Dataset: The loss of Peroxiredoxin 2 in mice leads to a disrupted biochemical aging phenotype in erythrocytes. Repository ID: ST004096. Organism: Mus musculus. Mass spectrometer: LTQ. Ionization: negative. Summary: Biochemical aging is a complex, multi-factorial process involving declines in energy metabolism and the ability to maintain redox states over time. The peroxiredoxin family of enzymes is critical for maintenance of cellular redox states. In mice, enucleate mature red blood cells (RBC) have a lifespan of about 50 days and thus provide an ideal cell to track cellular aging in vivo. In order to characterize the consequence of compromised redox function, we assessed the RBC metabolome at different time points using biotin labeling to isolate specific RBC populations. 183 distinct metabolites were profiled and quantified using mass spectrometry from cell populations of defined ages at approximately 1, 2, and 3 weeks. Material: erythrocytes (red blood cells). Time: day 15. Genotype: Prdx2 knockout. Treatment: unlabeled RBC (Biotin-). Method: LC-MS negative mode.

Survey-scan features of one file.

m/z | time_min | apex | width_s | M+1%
329.9 | 6.96 | 1.5e3 | 3 | -
472.3 | 6.96 | 1.3e3 | 2 | -
294.5 | 6.96 | 1.3e3 | 8 | -
372.0 | 6.96 | 1.3e3 | 2 | -
156.3 | 6.97 | 4.6e3 | 7 | -
325.3 | 6.99 | 1.4e3 | 4 | -
400.8 | 6.99 | 1.3e3 | 5 | -
302.2 | 7.00 | 1.5e3 | 3 | -
454.9 | 7.00 | 1.3e3 | 4 | -
295.1 | 7.01 | 1.9e3 | 8 | -
350.9 | 7.01 | 1.7e3 | 8 | -
316.8 | 7.01 | 3.3e3 | 5 | -
351.3 | 7.01 | 1.9e3 | 5 | -
272.8 | 7.05 | 1.7e3 | 5 | -
303.1 | 7.05 | 1.5e3 | 12 | -
373.3 | 7.05 | 1.3e3 | 7 | -
266.4 | 7.06 | 1.5e3 | 11 | -
106.3 | 7.07 | 1.1e4 | 3 | -
110.2 | 7.07 | 1.5e3 | 6 | -
244.9 | 7.08 | 3.3e3 | 3 | -
325.5 | 7.11 | 1.5e3 | 3 | -
258.3 | 7.11 | 1.4e3 | 5 | -
314.9 | 7.11 | 1.5e3 | 6 | -
294.7 | 7.11 | 1.4e3 | 7 | -
286.4 | 7.12 | 1.6e3 | 19 | -
287.4 | 7.12 | 1.4e3 | 11 | -
270.3 | 7.16 | 1.8e3 | 19 | -
311.3 | 7.18 | 1.4e3 | 11 | -
302.1 | 7.24 | 1.3e3 | 2 | -
350.7 | 7.28 | 1.6e3 | 5 | -
218.4 | 7.28 | 1.3e3 | 8 | -
299.2 | 7.29 | 1.8e3 | 18 | -
330.7 | 7.29 | 1.5e3 | 11 | -
272.5 | 7.29 | 1.4e3 | 10 | -
315.1 | 7.30 | 1.5e3 | 6 | -
312.6 | 7.31 | 1.3e3 | 5 | -
363.3 | 7.35 | 1.5e3 | 8 | -
268.3 | 7.39 | 1.4e3 | 11 | -
363.2 | 7.42 | 1.5e3 | 6 | -
244.3 | 7.45 | 1.7e3 | 3 | -
